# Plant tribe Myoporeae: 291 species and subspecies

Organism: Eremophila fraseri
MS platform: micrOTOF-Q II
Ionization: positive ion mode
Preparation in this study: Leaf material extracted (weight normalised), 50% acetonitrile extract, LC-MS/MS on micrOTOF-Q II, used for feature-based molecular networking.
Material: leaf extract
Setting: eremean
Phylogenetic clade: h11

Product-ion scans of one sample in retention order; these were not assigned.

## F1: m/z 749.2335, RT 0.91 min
Strong, >30%:
195.066 213.076
Medium, 5-30%:
149.060 167.070 177.054 196.069 214.080
Weak, <5%:
163.062 357.119 375.131

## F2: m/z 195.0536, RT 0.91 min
Strong, >30%:
77.039 91.054 93.069 121.065
Medium, 5-30%:
79.053 81.032 81.070 103.056 122.065 149.060

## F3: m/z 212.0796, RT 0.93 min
Strong, >30%:
120.080 121.065 166.087
Medium, 5-30%:
69.070 91.054 93.068 140.068 148.077 149.059 168.100

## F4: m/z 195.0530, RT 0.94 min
Strong, >30%:
77.038 91.054 93.070 121.065
Medium, 5-30%:
79.054 81.070 92.058 103.057 122.071 149.058

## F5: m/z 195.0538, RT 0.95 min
Strong, >30%:
77.038 91.055 93.071 121.066
Medium, 5-30%:
79.054 81.033 81.069 103.053 131.052 149.060

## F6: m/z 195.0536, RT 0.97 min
Strong, >30%:
77.038 91.055 93.071 121.065
Medium, 5-30%:
79.055 81.034 81.069 103.055 122.068 149.061

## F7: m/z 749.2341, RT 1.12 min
Strong, >30%:
195.064 213.076
Medium, 5-30%:
149.058 167.072 177.055 196.069 214.079
Weak, <5%:
197.075 339.102 375.174

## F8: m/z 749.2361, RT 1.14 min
Strong, >30%:
195.066 213.076
Medium, 5-30%:
149.063 167.070 177.053 196.068 214.081
Weak, <5%:
325.108 357.118 375.133

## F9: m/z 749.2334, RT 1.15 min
Strong, >30%:
195.065 213.077
Medium, 5-30%:
149.060 167.071 177.055 196.068 214.079
Weak, <5%:
163.064 197.071 357.125

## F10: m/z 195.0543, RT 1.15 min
Strong, >30%:
77.038 91.054 93.070 121.064
Medium, 5-30%:
79.054 81.033 103.055 122.067 131.051 149.060

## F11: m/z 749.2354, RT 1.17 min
Strong, >30%:
195.065 213.075
Medium, 5-30%:
149.059 167.070 177.055 196.070
Weak, <5%:
163.062 214.082 357.116 375.133

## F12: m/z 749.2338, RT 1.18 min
Strong, >30%:
195.065 213.076
Medium, 5-30%:
149.060 167.070 177.055 196.068 214.080
Weak, <5%:
339.106 357.118 375.125

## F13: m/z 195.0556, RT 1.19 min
Strong, >30%:
77.038 91.054 93.070 121.065
Medium, 5-30%:
79.052 81.035 81.073 103.053 122.067 149.062

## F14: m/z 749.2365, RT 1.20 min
Strong, >30%:
195.066 213.076
Medium, 5-30%:
149.060 167.070 177.055 196.069 214.079
Weak, <5%:
163.060 325.114 357.116

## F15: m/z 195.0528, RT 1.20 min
Strong, >30%:
77.039 91.055 103.056 121.064
Medium, 5-30%:
79.054 81.071 93.071 105.046 122.069 149.058

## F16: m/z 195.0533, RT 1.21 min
Strong, >30%:
77.038 91.055 93.070 121.065
Medium, 5-30%:
79.054 81.034 103.054 105.045 122.066 149.060

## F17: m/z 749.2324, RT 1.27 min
Strong, >30%:
195.065 213.075
Medium, 5-30%:
149.060 167.070 177.055 196.069 214.081
Weak, <5%:
163.060 357.118 375.128

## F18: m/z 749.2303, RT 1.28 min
Strong, >30%:
195.066 213.076
Medium, 5-30%:
149.059 167.070 177.054 196.069 214.080
Weak, <5%:
339.108 357.120 375.127

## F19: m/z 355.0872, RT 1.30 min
Strong, >30%:
163.039
Medium, 5-30%:
121.064 145.026 149.063 164.045 177.056 195.073
Weak, <5%:
117.028 121.031

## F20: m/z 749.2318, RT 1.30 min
Strong, >30%:
195.066 213.076
Medium, 5-30%:
149.060 167.070 177.056 196.068 214.080
Weak, <5%:
163.061 357.116 375.129

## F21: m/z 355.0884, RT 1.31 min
Strong, >30%:
163.040
Medium, 5-30%:
121.081 145.027 149.056 164.044 177.055 195.065
Weak, <5%:
79.051 135.047 196.067

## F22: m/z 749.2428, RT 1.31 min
Strong, >30%:
195.066 213.076
Medium, 5-30%:
149.060 167.070 177.055 196.069 214.080
Weak, <5%:
339.106 357.117 375.126

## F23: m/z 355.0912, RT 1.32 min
Strong, >30%:
163.038
Medium, 5-30%:
135.043 145.027 149.063 164.041 177.054 195.064
Weak, <5%:
93.069 111.040 121.068

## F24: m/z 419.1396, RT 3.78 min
Strong, >30%:
151.076 179.071 197.081
Medium, 5-30%:
81.071 91.053 109.063 149.059 161.060 180.070 239.088

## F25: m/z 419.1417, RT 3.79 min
Strong, >30%:
151.075 179.072 197.081
Medium, 5-30%:
81.072 109.062 161.060 177.054 180.074 198.082 239.095

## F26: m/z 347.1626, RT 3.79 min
Strong, >30%:
185.116
Medium, 5-30%:
81.071 85.029 111.126 121.104 139.113 167.111 186.118
Weak, <5%:
93.064

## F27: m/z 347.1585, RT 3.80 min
Strong, >30%:
185.118
Medium, 5-30%:
81.069 99.049 121.102 123.116 125.055 139.114 167.112 179.079 186.119

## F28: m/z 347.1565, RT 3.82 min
Strong, >30%:
185.117
Medium, 5-30%:
81.070 121.099 123.115 131.089 139.109 167.114 186.121

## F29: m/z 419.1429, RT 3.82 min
Strong, >30%:
151.077 179.069 197.082
Medium, 5-30%:
109.065 161.059 169.088 180.072 195.063 198.083 239.091

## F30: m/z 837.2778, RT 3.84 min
Strong, >30%:
179.068 197.080 239.088 257.103
Medium, 5-30%:
198.088 240.095 258.102 323.112 341.117 401.144

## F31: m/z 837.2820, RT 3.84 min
Strong, >30%:
179.069 197.081 239.093 257.104
Medium, 5-30%:
177.056 195.071 240.091 258.103 341.119 383.133

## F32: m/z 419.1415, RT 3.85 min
Strong, >30%:
151.076 179.071 197.081
Medium, 5-30%:
81.069 133.067 161.059 177.056 180.076 198.085 239.091

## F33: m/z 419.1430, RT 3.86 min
Strong, >30%:
151.074 179.069 197.081
Medium, 5-30%:
81.069 161.058 169.083 177.057 180.074 198.079 239.088

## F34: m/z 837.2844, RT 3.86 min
Strong, >30%:
179.072 197.080 239.090 257.102
Medium, 5-30%:
195.064 198.082 258.104 323.114 341.127 384.153

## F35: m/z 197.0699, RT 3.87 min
Strong, >30%:
81.070
Medium, 5-30%:
79.053 82.075 91.060 93.070 95.047 95.089 105.069 133.063 151.072

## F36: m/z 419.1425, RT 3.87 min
Strong, >30%:
151.076 179.070 197.081
Medium, 5-30%:
81.069 133.064 161.061 177.054 180.072 198.087 239.090

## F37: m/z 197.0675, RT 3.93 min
Strong, >30%:
81.069
Medium, 5-30%:
71.013 79.056 82.073 91.053 93.072 103.054 105.070 123.071 133.065

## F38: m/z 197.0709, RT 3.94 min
Strong, >30%:
81.070
Medium, 5-30%:
77.041 79.054 82.073 95.086 105.069 122.069 133.069 150.065 151.071

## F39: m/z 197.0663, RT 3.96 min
Strong, >30%:
81.070 105.067
Medium, 5-30%:
77.035 79.052 82.069 93.069 133.065 151.073 161.076 179.075

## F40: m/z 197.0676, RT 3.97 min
Strong, >30%:
81.070
Medium, 5-30%:
77.040 79.053 91.054 95.086 105.073 109.072 123.080 133.067 151.078

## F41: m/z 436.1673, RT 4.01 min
Strong, >30%:
179.069 197.083
Medium, 5-30%:
85.026 105.063 145.049 151.076 161.058 169.083 198.086 239.093

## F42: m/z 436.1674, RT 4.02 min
Strong, >30%:
151.072 179.069 197.081
Medium, 5-30%:
81.067 85.029 133.067 161.055 180.077 198.085 239.091

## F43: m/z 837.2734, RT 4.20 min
Strong, >30%:
179.071 197.082 239.091 257.103
Medium, 5-30%:
198.089 240.098 258.105 341.124 383.139 401.140

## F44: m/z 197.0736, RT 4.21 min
Strong, >30%:
81.069
Medium, 5-30%:
71.011 79.054 102.067 105.074 109.060 133.066 135.076 151.075 179.068

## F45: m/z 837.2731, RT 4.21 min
Strong, >30%:
179.071 197.080 239.091 257.103
Medium, 5-30%:
198.082 258.108 323.106 341.130 383.135 401.142

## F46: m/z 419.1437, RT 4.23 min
Strong, >30%:
151.075 179.071 197.081
Medium, 5-30%:
81.072 152.079 161.058 169.086 180.074 198.080 239.090

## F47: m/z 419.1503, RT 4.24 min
Strong, >30%:
151.075 179.070 197.081
Medium, 5-30%:
81.069 109.064 152.077 161.060 180.075 198.086 239.091

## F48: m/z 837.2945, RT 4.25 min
Strong, >30%:
179.070 197.080 239.091 257.102
Medium, 5-30%:
198.087 240.102 258.107 323.110 341.124 383.131

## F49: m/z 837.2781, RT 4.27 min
Strong, >30%:
179.070 197.081 239.091 257.102
Medium, 5-30%:
198.085 258.106 323.108 341.127 383.139 401.139

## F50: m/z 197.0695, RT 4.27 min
Strong, >30%:
81.069
Medium, 5-30%:
65.038 79.053 81.032 95.088 105.069 121.070 133.064 135.083 151.078

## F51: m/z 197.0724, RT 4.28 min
Strong, >30%:
81.070
Medium, 5-30%:
71.012 79.053 79.073 95.087 103.053 105.070 121.063 133.061 161.053

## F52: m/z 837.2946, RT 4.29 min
Strong, >30%:
197.080 239.092 257.102
Medium, 5-30%:
179.070 198.083 240.092 258.107 323.116 341.122 401.142

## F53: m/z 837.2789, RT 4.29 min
Strong, >30%:
179.070 197.079 239.091 257.102
Medium, 5-30%:
198.085 240.096 258.107 323.118 341.118 401.158

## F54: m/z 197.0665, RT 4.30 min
Strong, >30%:
81.070
Medium, 5-30%:
77.037 79.054 95.084 105.068 109.064 133.061 151.076
Weak, <5%:
107.057 115.054

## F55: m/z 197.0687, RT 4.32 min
Strong, >30%:
81.070
Medium, 5-30%:
77.037 79.053 82.073 91.053 103.050 105.070 115.055 151.074
Weak, <5%:
161.054

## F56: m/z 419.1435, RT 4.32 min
Strong, >30%:
151.075 179.070 197.081
Medium, 5-30%:
81.069 133.065 152.081 161.060 180.074 198.081 239.095

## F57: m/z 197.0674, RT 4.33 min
Strong, >30%:
81.069
Medium, 5-30%:
79.053 82.075 91.054 103.052 105.070 133.064 151.075
Weak, <5%:
95.085 109.065

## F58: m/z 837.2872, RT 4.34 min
Strong, >30%:
179.069 197.081 239.090 257.102
Medium, 5-30%:
198.085 258.108 323.111 341.126 383.131 401.145

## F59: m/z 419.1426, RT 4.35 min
Strong, >30%:
151.076 179.071 197.081
Medium, 5-30%:
81.070 109.064 152.079 161.061 180.073 198.089 239.094

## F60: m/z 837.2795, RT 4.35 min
Strong, >30%:
179.070 197.082 239.091 257.102
Medium, 5-30%:
198.083 240.095 258.106 341.124 383.130 401.149

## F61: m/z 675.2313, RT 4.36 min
Strong, >30%:
179.068 197.081
Medium, 5-30%:
180.075 198.086 239.089 257.102 258.101

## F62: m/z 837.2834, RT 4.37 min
Strong, >30%:
179.070 197.080 239.089 257.102
Medium, 5-30%:
198.084 240.095 258.102 341.123 383.136 401.147

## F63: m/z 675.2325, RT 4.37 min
Strong, >30%:
179.070 197.080 239.096 257.102
Medium, 5-30%:
109.067 178.870 198.081 240.088 258.118 329.116

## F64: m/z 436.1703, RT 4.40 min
Strong, >30%:
179.070 197.081
Medium, 5-30%:
85.029 109.059 133.065 151.078 161.059 180.072 198.087
Weak, <5%:
135.079

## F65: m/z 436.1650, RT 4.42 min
Strong, >30%:
179.071 197.079
Medium, 5-30%:
81.070 133.064 151.075 161.059 180.076 239.100
Weak, <5%:
135.074 198.083

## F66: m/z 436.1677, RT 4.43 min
Strong, >30%:
151.077 179.069 197.081
Medium, 5-30%:
81.071 109.068 133.064 161.061 180.078 198.085 239.100

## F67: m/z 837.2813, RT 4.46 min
Strong, >30%:
179.070 197.080 239.091 257.101
Medium, 5-30%:
198.084 240.096 258.107 323.111 341.124 401.142

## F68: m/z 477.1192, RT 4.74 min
Strong, >30%:
163.039
Medium, 5-30%:
164.045 315.087 325.097
Weak, <5%:
97.028 123.043 135.045 153.055 165.050 181.052

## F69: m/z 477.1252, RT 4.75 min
Strong, >30%:
163.039
Medium, 5-30%:
97.027 127.041 135.040 164.041 181.049 279.059 297.077 325.084 326.089

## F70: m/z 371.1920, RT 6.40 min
Strong, >30%:
133.102 137.096 191.144
Medium, 5-30%:
107.084 134.104 135.080 138.096 149.130 163.139 173.132

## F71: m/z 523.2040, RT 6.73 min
Strong, >30%:
93.070 121.102 149.097 167.109 177.053 311.150
Medium, 5-30%:
107.083 293.137 325.153 343.151

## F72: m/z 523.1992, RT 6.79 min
Strong, >30%:
121.100 149.094 177.055 311.152
Medium, 5-30%:
93.069 119.082 167.106 293.141 315.162 343.153

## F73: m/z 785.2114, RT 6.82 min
Strong, >30%:
291.088 309.099
Medium, 5-30%:
163.038 292.088 310.098 311.089
Weak, <5%:
217.053

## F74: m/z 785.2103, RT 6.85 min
Strong, >30%:
291.087 309.097
Medium, 5-30%:
163.037 292.090 293.083 310.098 310.160
Weak, <5%:
311.101

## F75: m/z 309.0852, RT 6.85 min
Strong, >30%:
163.039
Medium, 5-30%:
135.046 145.028 164.043
Weak, <5%:
83.049 89.037 95.050 111.050 117.034 121.099

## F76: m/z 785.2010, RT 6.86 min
Strong, >30%:
291.091 309.095
Medium, 5-30%:
163.042 292.086 310.102
Weak, <5%:
123.060 233.045 443.131

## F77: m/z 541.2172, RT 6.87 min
Strong, >30%:
121.102 149.096 177.056 311.154
Medium, 5-30%:
93.070 127.038 167.107 178.057 195.068 293.139

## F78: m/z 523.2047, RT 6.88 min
Strong, >30%:
121.100 149.096 177.053 311.150
Medium, 5-30%:
93.069 107.086 122.104 149.060 167.106 293.137

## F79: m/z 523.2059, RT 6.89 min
Strong, >30%:
121.102 149.095 177.055 311.146
Medium, 5-30%:
93.069 149.062 167.105 195.067 293.140 343.152

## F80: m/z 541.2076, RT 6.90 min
Strong, >30%:
121.101 149.096 167.107 177.054 195.063
Medium, 5-30%:
93.071 107.085 122.103 149.059 311.153

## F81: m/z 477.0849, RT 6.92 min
Strong, >30%:
301.067
Medium, 5-30%:
163.036 302.072 317.101
Weak, <5%:
281.200

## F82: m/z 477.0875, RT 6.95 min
Strong, >30%:
301.069
Medium, 5-30%:
163.037 302.066 317.102
Weak, <5%:
185.134 191.140

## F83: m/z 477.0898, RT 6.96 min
Strong, >30%:
301.070
Medium, 5-30%:
163.037 302.081 317.104
Weak, <5%:
189.114 286.040 396.392

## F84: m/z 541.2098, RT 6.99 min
Strong, >30%:
121.100 149.095 167.107 311.150
Medium, 5-30%:
93.070 119.086 149.059 177.054 195.067 293.138

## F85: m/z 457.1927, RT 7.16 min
Strong, >30%:
133.101 137.098 191.141
Medium, 5-30%:
107.085 108.090 134.107 138.095 149.132 192.145 209.155

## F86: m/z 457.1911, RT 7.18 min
Strong, >30%:
133.101 137.096 191.141
Medium, 5-30%:
107.088 109.026 138.095 149.133 173.135 192.147 209.153

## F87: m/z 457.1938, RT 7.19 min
Strong, >30%:
133.100 137.096 191.141
Medium, 5-30%:
105.014 107.086 134.104 149.133 192.150 209.153 231.075

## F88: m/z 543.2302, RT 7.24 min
Strong, >30%:
121.102 123.117 169.121 177.055 331.175
Medium, 5-30%:
127.038 149.060 149.095 175.040 311.149

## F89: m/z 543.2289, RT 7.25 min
Strong, >30%:
123.116 169.123 177.055 331.174
Medium, 5-30%:
81.069 121.100 149.096 151.111 175.038 489.210

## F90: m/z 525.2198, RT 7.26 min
Strong, >30%:
121.101 123.116 149.094 169.124 177.055
Medium, 5-30%:
149.060 151.116 175.038 311.143 331.174

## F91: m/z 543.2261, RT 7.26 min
Strong, >30%:
123.117 169.122 177.054 331.174
Medium, 5-30%:
121.102 149.060 175.041 195.063 345.166 489.205

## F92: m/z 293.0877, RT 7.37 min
Strong, >30%:
147.045
Medium, 5-30%:
91.054 97.061 119.047 119.081 148.045 159.117 275.092

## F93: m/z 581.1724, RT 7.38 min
Strong, >30%:
163.040
Medium, 5-30%:
164.044 179.074 307.094 325.090 326.082
Weak, <5%:
89.041 145.031 181.050 239.131

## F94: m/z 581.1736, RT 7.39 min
Strong, >30%:
163.039
Medium, 5-30%:
164.041 179.070 307.076 325.089
Weak, <5%:
137.059 163.105 181.047 239.087 326.095

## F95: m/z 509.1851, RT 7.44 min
Strong, >30%:
163.040
Medium, 5-30%:
164.042 185.118 325.091
Weak, <5%:
117.032 307.078

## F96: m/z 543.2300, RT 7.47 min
Strong, >30%:
169.122 331.175
Medium, 5-30%:
123.117 127.040 149.057 170.128 177.053 195.062 313.164 332.175

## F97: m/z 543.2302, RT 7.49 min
Strong, >30%:
169.123 331.174
Medium, 5-30%:
81.070 123.116 149.064 151.111 170.124 177.054 195.064 332.179

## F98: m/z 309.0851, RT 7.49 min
Strong, >30%:
163.039
Medium, 5-30%:
135.042 145.028 164.042
Weak, <5%:
83.056 89.039 117.036

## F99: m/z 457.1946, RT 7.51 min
Strong, >30%:
133.102 137.096 191.142
Medium, 5-30%:
107.083 134.107 135.080 138.100 149.130 209.152 211.165

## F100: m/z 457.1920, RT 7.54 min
Strong, >30%:
133.101 137.095 191.143
Medium, 5-30%:
109.104 121.101 134.102 135.077 149.133 173.133 211.171

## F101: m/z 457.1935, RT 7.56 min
Strong, >30%:
133.101 137.096 191.141
Medium, 5-30%:
107.087 121.101 127.041 134.103 149.135 193.160 211.172

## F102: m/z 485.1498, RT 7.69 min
Strong, >30%:
71.048 85.027 177.054
Medium, 5-30%:
127.034 129.056 147.062 148.072 178.060 339.114 339.200

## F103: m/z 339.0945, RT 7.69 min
Strong, >30%:
145.029 177.054
Medium, 5-30%:
69.034 97.026 146.033 178.059
Weak, <5%:
134.031 161.134 177.152 195.134

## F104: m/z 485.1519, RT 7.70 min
Strong, >30%:
85.028 177.055
Medium, 5-30%:
71.049 129.055 147.066 178.055 195.064 339.119 340.136
Weak, <5%:
337.210

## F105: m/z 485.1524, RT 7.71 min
Strong, >30%:
71.048 85.027 177.054
Medium, 5-30%:
129.054 145.028 147.064 178.056 287.085 339.100
Weak, <5%:
179.065

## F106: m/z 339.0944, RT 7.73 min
Strong, >30%:
145.029 177.053
Medium, 5-30%:
97.029 121.100 135.115 146.051 178.060
Weak, <5%:
81.070 161.141 179.147

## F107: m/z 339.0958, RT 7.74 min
Strong, >30%:
145.029 177.054
Medium, 5-30%:
89.055 95.085 97.028 107.083 117.033 121.099 146.034 178.058

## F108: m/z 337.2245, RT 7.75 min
Strong, >30%:
145.029 177.054
Medium, 5-30%:
93.069 107.085 109.100 121.102 133.100 145.100 147.083 161.129

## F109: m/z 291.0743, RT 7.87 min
Strong, >30%:
163.038
Medium, 5-30%:
89.037 117.032 119.044 135.042 136.060 145.029 153.020 164.040

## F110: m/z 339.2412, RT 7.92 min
Strong, >30%:
95.085 109.100 123.079 123.116 133.099 135.116 147.116 201.162 285.220 303.233

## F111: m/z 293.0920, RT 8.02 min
Strong, >30%:
147.044
Medium, 5-30%:
91.057 119.049 148.047 163.034
Weak, <5%:
161.093

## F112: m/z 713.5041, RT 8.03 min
Strong, >30%:
321.241
Medium, 5-30%:
301.216 303.229 322.242 339.250
Weak, <5%:
175.055 319.224 323.250 323.286 340.260

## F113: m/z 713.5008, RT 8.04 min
Strong, >30%:
321.241
Medium, 5-30%:
303.234 304.233 322.249 339.256 340.262
Weak, <5%:
285.222 323.244 323.303 337.232

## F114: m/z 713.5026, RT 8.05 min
Strong, >30%:
321.241
Medium, 5-30%:
303.229 304.234 322.247 339.257
Weak, <5%:
319.217 322.343 323.255 337.235 340.255

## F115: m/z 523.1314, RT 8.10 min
Strong, >30%:
361.092
Medium, 5-30%:
85.062 362.101
Weak, <5%:
147.119 306.176 363.087

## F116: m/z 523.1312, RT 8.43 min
Strong, >30%:
361.090
Medium, 5-30%:
123.117 148.148 149.127 168.937 177.053 203.169 211.175 362.090 363.098

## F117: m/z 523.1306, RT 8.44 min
Strong, >30%:
361.093
Medium, 5-30%:
177.054 362.089
Weak, <5%:
123.111 137.058 289.273 346.055 361.246 363.093 363.158

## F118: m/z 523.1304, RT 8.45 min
Strong, >30%:
361.088
Medium, 5-30%:
177.061 307.270 362.087
Weak, <5%:
137.135 363.102
